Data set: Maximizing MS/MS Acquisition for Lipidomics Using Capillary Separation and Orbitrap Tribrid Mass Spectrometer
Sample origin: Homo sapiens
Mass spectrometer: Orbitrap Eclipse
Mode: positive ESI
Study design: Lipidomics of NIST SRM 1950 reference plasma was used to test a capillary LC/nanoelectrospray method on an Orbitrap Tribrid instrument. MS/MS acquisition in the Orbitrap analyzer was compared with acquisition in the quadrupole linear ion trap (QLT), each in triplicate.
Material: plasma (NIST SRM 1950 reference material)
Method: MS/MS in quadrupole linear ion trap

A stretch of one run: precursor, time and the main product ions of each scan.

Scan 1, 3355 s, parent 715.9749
356.753 [41]
384.767 [88]
399.820 [38]
426.893 [69]
441.702 [18]
468.831 [71]
483.921 [41]
510.874 [100]
514.807 [30]
542.966 [32]
564.880 [24]
578.981 [52]
591.917 [22]
606.014 [45]

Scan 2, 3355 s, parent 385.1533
73.004 [20]
91.070 [28]
149.033 [28]
166.960 [18]
221.134 [32]
223.027 [22]
225.028 [60]
226.024 [26]
227.004 [100]
239.073 [30]
240.046 [14]
296.943 [21]
300.958 [32]
358.742 [64]

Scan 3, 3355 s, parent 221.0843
56.939 [7]
72.983 [29]
75.098 [10]
83.077 [4]
91.059 [25]
93.044 [13]
95.045 [5]
98.959 [4]
109.124 [4]
148.952 [100]
163.084 [5]
177.172 [6]
181.119 [5]
209.028 [9]

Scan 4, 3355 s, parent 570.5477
66.984 [47]
69.096 [32]
80.983 [65]
83.065 [41]
85.102 [54]
95.083 [100]
97.133 [30]
109.115 [93]
111.144 [27]
121.127 [50]
133.111 [48]
135.134 [56]
225.155 [94]
272.174 [49]

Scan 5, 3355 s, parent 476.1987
142.034 [100]
149.046 [33]
221.013 [27]
226.039 [28]
227.016 [36]
227.944 [26]
240.147 [56]
241.064 [42]
296.960 [28]
297.992 [30]
299.920 [29]
301.018 [34]
371.997 [48]
372.368 [28]

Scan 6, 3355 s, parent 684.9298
239.080 [32]
240.122 [25]
284.981 [22]
300.002 [24]
354.944 [36]
356.050 [48]
359.066 [90]
359.985 [58]
429.140 [55]
429.994 [100]
476.868 [24]
518.770 [34]
532.870 [30]
620.901 [32]

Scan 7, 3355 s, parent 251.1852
56.967 [76]
58.969 [93]
60.026 [48]
98.969 [35]
121.154 [39]
148.886 [15]
150.055 [39]
153.988 [18]
168.085 [31]
196.129 [100]
219.221 [19]
224.246 [28]
234.211 [81]
235.101 [76]

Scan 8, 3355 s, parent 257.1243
54.998 [15]
57.015 [48]
69.061 [18]
71.051 [13]
81.042 [13]
94.987 [13]
96.961 [13]
109.041 [16]
113.145 [11]
123.062 [12]
147.069 [12]
183.093 [27]
229.243 [14]
257.126 [100]

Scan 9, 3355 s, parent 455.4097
56.953 [23]
71.066 [25]
82.993 [28]
111.151 [21]
149.070 [28]
184.093 [22]
231.127 [88]
355.802 [28]
357.766 [100]
358.249 [24]
385.787 [53]
413.006 [25]
413.445 [20]
413.940 [24]

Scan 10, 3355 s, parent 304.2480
69.038 [47]
82.902 [5]
99.002 [10]
109.091 [3]
111.096 [100]
113.046 [13]
123.152 [3]
142.950 [4]
170.957 [3]
199.119 [5]
215.214 [3]
244.101 [4]
286.195 [4]
287.144 [5]

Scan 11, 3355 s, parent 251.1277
56.941 [13]
59.003 [100]
81.014 [4]
94.986 [12]
99.003 [21]
104.981 [5]
120.005 [7]
121.164 [4]
148.920 [28]
152.014 [3]
153.014 [7]
163.013 [4]
209.069 [3]
233.134 [15]

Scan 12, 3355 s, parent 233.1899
56.951 [100]
58.939 [39]
68.984 [26]
81.040 [20]
95.070 [30]
105.053 [29]
123.026 [20]
148.894 [20]
158.986 [30]
177.056 [98]
178.113 [25]
191.082 [23]
204.958 [20]
215.108 [47]

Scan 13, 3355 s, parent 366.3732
58.939 [39]
69.024 [25]
83.070 [27]
85.117 [38]
88.111 [58]
95.058 [22]
97.110 [55]
101.037 [52]
107.034 [35]
111.038 [24]
121.144 [19]
135.124 [19]
356.743 [41]
366.369 [100]

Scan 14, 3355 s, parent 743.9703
86.121 [13]
184.100 [100]
414.834 [13]
429.693 [20]
498.848 [14]
500.008 [17]
514.773 [33]
528.955 [13]
540.852 [15]
541.954 [32]
581.983 [17]
623.083 [18]
623.518 [17]
623.847 [19]

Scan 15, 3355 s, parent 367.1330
56.985 [6]
58.935 [12]
101.082 [100]
155.044 [5]
197.044 [46]
198.131 [60]
308.192 [5]
317.142 [6]
326.272 [5]
333.265 [5]
350.147 [8]
353.340 [9]
353.692 [9]
354.026 [14]

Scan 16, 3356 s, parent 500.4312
56.950 [11]
58.914 [19]
74.082 [100]
75.079 [22]
97.054 [10]
117.114 [19]
158.977 [14]
265.151 [15]
311.173 [11]
357.665 [10]
404.005 [10]
441.242 [10]
483.221 [13]
485.932 [13]

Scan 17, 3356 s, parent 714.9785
355.747 [27]
383.783 [84]
424.855 [22]
425.846 [82]
440.788 [39]
467.893 [68]
482.880 [34]
509.858 [100]
513.828 [43]
541.873 [34]
563.890 [29]
577.957 [54]
590.917 [24]
605.049 [52]

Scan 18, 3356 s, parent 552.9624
221.161 [2]
222.026 [3]
239.081 [2]
239.877 [2]
240.980 [2]
355.797 [4]
357.097 [8]
383.841 [4]
384.761 [100]
425.813 [2]
426.837 [68]
467.813 [3]
468.859 [38]
510.906 [17]

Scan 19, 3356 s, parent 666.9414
149.092 [7]
161.002 [7]
257.210 [8]
369.391 [100]
416.841 [17]
430.923 [7]
431.762 [14]
487.887 [11]
500.793 [14]
501.144 [8]
515.836 [27]
529.948 [6]
542.939 [31]
624.925 [22]

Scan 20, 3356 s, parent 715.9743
357.763 [26]
385.747 [56]
400.761 [24]
426.782 [33]
427.996 [31]
442.803 [30]
469.889 [61]
512.041 [100]
515.800 [39]
543.893 [41]
565.833 [29]
579.954 [53]
592.984 [31]
607.052 [45]

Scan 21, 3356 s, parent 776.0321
386.746 [35]
428.720 [38]
429.772 [38]
443.778 [22]
470.902 [48]
472.026 [26]
486.909 [28]
512.906 [37]
513.926 [100]
517.841 [55]
545.809 [52]
581.980 [63]
609.022 [43]
719.006 [50]

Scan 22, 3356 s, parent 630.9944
356.834 [100]
371.721 [46]
372.873 [18]
398.687 [39]
399.050 [21]
413.962 [21]
422.838 [18]
440.988 [21]
455.769 [29]
464.717 [27]
482.920 [42]
498.001 [16]
521.867 [24]
549.165 [18]

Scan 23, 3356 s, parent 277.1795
56.995 [100]
58.077 [20]
59.945 [17]
162.020 [34]
175.192 [18]
176.143 [35]
203.935 [25]
217.826 [18]
218.262 [24]
221.176 [25]
222.156 [45]
231.938 [17]
235.916 [18]
236.263 [74]

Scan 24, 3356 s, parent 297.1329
54.926 [44]
56.980 [20]
69.043 [8]
73.019 [25]
81.101 [26]
83.007 [7]
91.025 [24]
92.982 [12]
225.044 [36]
226.016 [12]
227.076 [100]
229.026 [9]
281.128 [12]
283.041 [17]

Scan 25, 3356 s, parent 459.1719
149.035 [66]
149.976 [49]
159.040 [34]
167.088 [70]
168.038 [35]
221.094 [54]
222.061 [42]
225.010 [94]
226.089 [79]
239.076 [100]
240.096 [56]
299.100 [55]
299.991 [77]
383.300 [38]

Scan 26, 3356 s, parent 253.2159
56.974 [72]
66.997 [18]
68.979 [31]
71.010 [24]
81.086 [30]
95.089 [46]
97.040 [26]
99.026 [85]
123.076 [30]
140.985 [66]
155.082 [20]
179.093 [43]
197.211 [100]
235.085 [31]

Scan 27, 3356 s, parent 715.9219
356.704 [39]
384.874 [76]
400.738 [24]
426.847 [88]
441.761 [31]
469.028 [73]
483.800 [29]
510.959 [100]
514.959 [50]
521.879 [22]
542.855 [37]
563.830 [26]
578.956 [56]
606.080 [54]

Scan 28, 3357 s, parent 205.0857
54.986 [30]
87.955 [28]
107.119 [29]
119.104 [52]
122.058 [39]
123.986 [47]
132.852 [40]
146.115 [26]
148.872 [36]
149.922 [100]
160.103 [39]
165.175 [36]
177.931 [70]
188.087 [48]

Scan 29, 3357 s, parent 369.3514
57.003 [19]
71.069 [22]
73.077 [33]
91.097 [29]
101.066 [45]
111.007 [81]
128.993 [100]
147.083 [40]
149.110 [12]
284.883 [50]
299.056 [9]
300.970 [15]
355.120 [21]
357.768 [49]

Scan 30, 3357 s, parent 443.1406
56.999 [6]
71.020 [12]
121.105 [5]
139.085 [15]
149.079 [2]
157.098 [2]
166.984 [2]
185.201 [33]
203.098 [100]
221.059 [2]
222.030 [3]
238.961 [2]
240.007 [3]
315.285 [4]

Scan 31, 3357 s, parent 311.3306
56.954 [13]
71.009 [4]
73.067 [18]
82.999 [4]
90.983 [20]
95.065 [4]
109.118 [4]
209.121 [3]
221.103 [81]
225.102 [44]
226.983 [4]
238.249 [4]
239.134 [100]
293.160 [3]

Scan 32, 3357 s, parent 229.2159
54.934 [11]
57.020 [7]
69.002 [22]
83.085 [6]
87.988 [11]
95.100 [6]
100.040 [100]
105.064 [5]
108.035 [9]
114.119 [17]
115.070 [11]
150.994 [9]
183.194 [6]
211.096 [6]

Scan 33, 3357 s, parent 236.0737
55.953 [7]
56.960 [64]
57.934 [26]
95.055 [44]
102.122 [14]
104.026 [10]
133.068 [9]
135.088 [8]
140.954 [58]
162.021 [10]
179.036 [17]
180.131 [50]
218.151 [10]
219.033 [100]

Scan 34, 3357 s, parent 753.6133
86.046 [6]
104.143 [2]
124.914 [2]
184.096 [100]
185.020 [44]
186.038 [12]
424.795 [2]
524.173 [3]
524.806 [2]
551.121 [2]
570.392 [4]
572.400 [7]
583.305 [2]
737.148 [2]

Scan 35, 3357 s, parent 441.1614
83.108 [3]
95.023 [5]
99.052 [100]
158.995 [4]
181.112 [3]
351.980 [25]
352.314 [7]
354.871 [8]
357.006 [23]
370.963 [13]
381.376 [4]
385.066 [7]
398.657 [11]
399.232 [3]

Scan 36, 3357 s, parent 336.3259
56.963 [43]
60.023 [34]
80.941 [82]
85.096 [42]
95.133 [66]
97.040 [90]
121.025 [52]
123.138 [65]
133.036 [34]
135.063 [42]
149.061 [58]
294.154 [43]
318.167 [74]
319.192 [100]

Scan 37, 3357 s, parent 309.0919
56.953 [13]
59.009 [100]
71.027 [4]
80.987 [3]
83.094 [3]
117.094 [6]
121.071 [4]
122.996 [57]
137.137 [3]
213.024 [6]
221.247 [3]
249.042 [3]
253.194 [3]
291.187 [5]

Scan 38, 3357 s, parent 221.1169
57.019 [10]
72.953 [86]
74.008 [45]
88.069 [7]
91.002 [100]
91.976 [63]
95.104 [8]
96.026 [5]
138.113 [9]
162.052 [7]
166.034 [15]
180.118 [13]
194.017 [5]
204.132 [7]

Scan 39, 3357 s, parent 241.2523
54.945 [37]
56.920 [62]
69.006 [48]
71.006 [24]
83.054 [73]
104.953 [44]
107.112 [22]
111.016 [30]
121.063 [22]
125.110 [26]
145.048 [22]
157.132 [21]
185.031 [55]
223.098 [100]

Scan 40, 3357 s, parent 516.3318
56.990 [8]
74.091 [4]
85.116 [7]
88.008 [4]
102.091 [100]
119.072 [35]
133.077 [6]
154.975 [4]
206.248 [4]
327.183 [26]
350.353 [5]
355.296 [54]
415.353 [5]
460.290 [4]

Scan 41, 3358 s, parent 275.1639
57.001 [7]
71.037 [6]
81.073 [5]
85.037 [5]
95.054 [14]
105.023 [100]
107.061 [5]
109.136 [9]
123.114 [9]
149.012 [8]
175.064 [6]
197.012 [38]
215.052 [5]
257.229 [12]

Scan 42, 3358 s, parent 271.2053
54.946 [42]
56.921 [68]
69.004 [50]
70.930 [40]
81.093 [37]
83.086 [44]
88.044 [56]
95.061 [60]
99.011 [66]
109.082 [55]
121.115 [44]
130.020 [45]
141.945 [100]
229.071 [68]

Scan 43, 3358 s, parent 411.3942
56.949 [14]
74.068 [43]
97.029 [7]
108.972 [8]
121.127 [7]
123.028 [6]
201.091 [6]
327.075 [24]
355.747 [100]
356.249 [11]
356.690 [7]
369.006 [10]
369.385 [7]
383.832 [22]

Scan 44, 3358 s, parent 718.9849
356.752 [30]
387.696 [31]
400.757 [32]
426.849 [49]
470.864 [42]
471.768 [75]
485.839 [37]
510.946 [41]
513.818 [100]
524.755 [57]
552.946 [37]
566.766 [61]
581.882 [69]
608.943 [35]

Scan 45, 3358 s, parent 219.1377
44.946 [6]
83.023 [12]
84.084 [7]
100.096 [100]
101.031 [11]
102.043 [5]
111.117 [20]
112.049 [21]
128.985 [10]
155.075 [7]
156.061 [39]
172.963 [5]
174.039 [20]
203.207 [7]

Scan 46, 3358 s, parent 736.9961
356.722 [23]
384.737 [38]
426.791 [33]
468.966 [50]
469.753 [20]
483.871 [25]
510.882 [59]
511.205 [19]
525.679 [36]
552.964 [100]
585.000 [49]
616.911 [21]
658.789 [59]
659.233 [23]

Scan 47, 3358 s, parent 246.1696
54.981 [14]
69.071 [52]
73.062 [12]
83.055 [12]
110.986 [15]
115.130 [100]
115.842 [8]
129.055 [14]
141.050 [10]
144.075 [7]
168.922 [11]
171.976 [7]
186.107 [7]
229.233 [11]

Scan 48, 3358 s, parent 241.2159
54.943 [50]
56.952 [93]
69.058 [66]
71.014 [31]
85.080 [31]
94.972 [34]
97.025 [48]
104.924 [41]
107.095 [34]
124.944 [31]
185.076 [59]
195.137 [33]
213.172 [37]
223.050 [100]

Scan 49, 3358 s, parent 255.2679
54.929 [40]
56.962 [100]
69.055 [71]
71.001 [27]
83.105 [38]
84.948 [39]
95.091 [40]
97.130 [59]
109.080 [32]
111.081 [31]
121.147 [32]
153.117 [31]
195.155 [42]
199.138 [50]

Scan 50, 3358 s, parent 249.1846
57.026 [93]
59.027 [22]
79.035 [41]
81.065 [59]
104.904 [33]
119.035 [19]
134.036 [34]
162.073 [40]
176.128 [42]
177.813 [18]
190.162 [18]
194.140 [30]
208.113 [30]
232.137 [100]

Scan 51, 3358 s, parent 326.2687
56.995 [16]
58.953 [39]
70.965 [11]
88.001 [14]
89.033 [6]
95.068 [6]
97.066 [4]
121.163 [11]
164.994 [6]
183.108 [9]
242.043 [100]
253.033 [5]
284.104 [8]
291.283 [4]

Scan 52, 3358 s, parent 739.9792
183.995 [100]
184.919 [9]
225.149 [5]
380.774 [10]
423.511 [8]
428.686 [5]
429.942 [7]
451.048 [4]
492.980 [6]
507.890 [8]
535.024 [16]
540.926 [5]
616.951 [17]
697.975 [6]

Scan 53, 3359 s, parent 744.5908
184.092 [100]
271.110 [5]
400.779 [4]
413.891 [4]
454.862 [6]
470.859 [6]
497.843 [8]
511.809 [5]
512.827 [10]
539.807 [15]
579.873 [6]
603.532 [7]
621.856 [25]
702.934 [4]

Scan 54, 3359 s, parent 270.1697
57.063 [49]
58.015 [10]
71.098 [20]
80.996 [12]
85.066 [7]
87.997 [12]
99.088 [80]
100.089 [36]
142.940 [9]
154.001 [21]
158.127 [35]
168.193 [14]
227.871 [8]
270.168 [100]

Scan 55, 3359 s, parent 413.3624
56.979 [13]
71.078 [18]
85.052 [13]
96.949 [17]
102.141 [25]
110.937 [17]
123.007 [9]
129.044 [13]
188.997 [9]
202.943 [11]
300.883 [13]
353.119 [12]
357.746 [100]
395.141 [9]

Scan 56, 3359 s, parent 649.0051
356.900 [33]
380.654 [22]
398.464 [22]
399.021 [40]
422.652 [49]
440.795 [65]
455.886 [26]
465.006 [73]
479.862 [32]
507.041 [41]
521.846 [37]
548.857 [100]
563.292 [23]
580.849 [33]

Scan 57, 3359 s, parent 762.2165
184.049 [100]
185.156 [29]
186.027 [15]
201.863 [3]
299.104 [3]
301.031 [5]
355.167 [5]
357.101 [3]
362.938 [3]
430.233 [4]
526.039 [2]
557.043 [5]
620.975 [5]
691.102 [2]

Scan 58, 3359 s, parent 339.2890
56.971 [100]
69.010 [98]
71.056 [64]
81.056 [55]
82.987 [98]
84.014 [46]
95.057 [69]
97.112 [91]
109.139 [46]
111.112 [73]
121.158 [46]
135.129 [43]
304.268 [82]
322.323 [52]

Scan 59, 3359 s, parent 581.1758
197.044 [41]
198.097 [26]
353.862 [53]
369.231 [9]
381.914 [59]
396.764 [14]
411.220 [18]
412.064 [44]
412.393 [11]
423.832 [100]
438.783 [12]
466.004 [39]
507.890 [34]
550.079 [24]

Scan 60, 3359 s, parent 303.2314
95.044 [21]
99.039 [37]
100.117 [22]
107.133 [20]
109.013 [17]
121.144 [26]
123.069 [22]
135.052 [21]
148.998 [15]
161.039 [15]
201.212 [17]
257.210 [33]
285.135 [15]
303.230 [100]
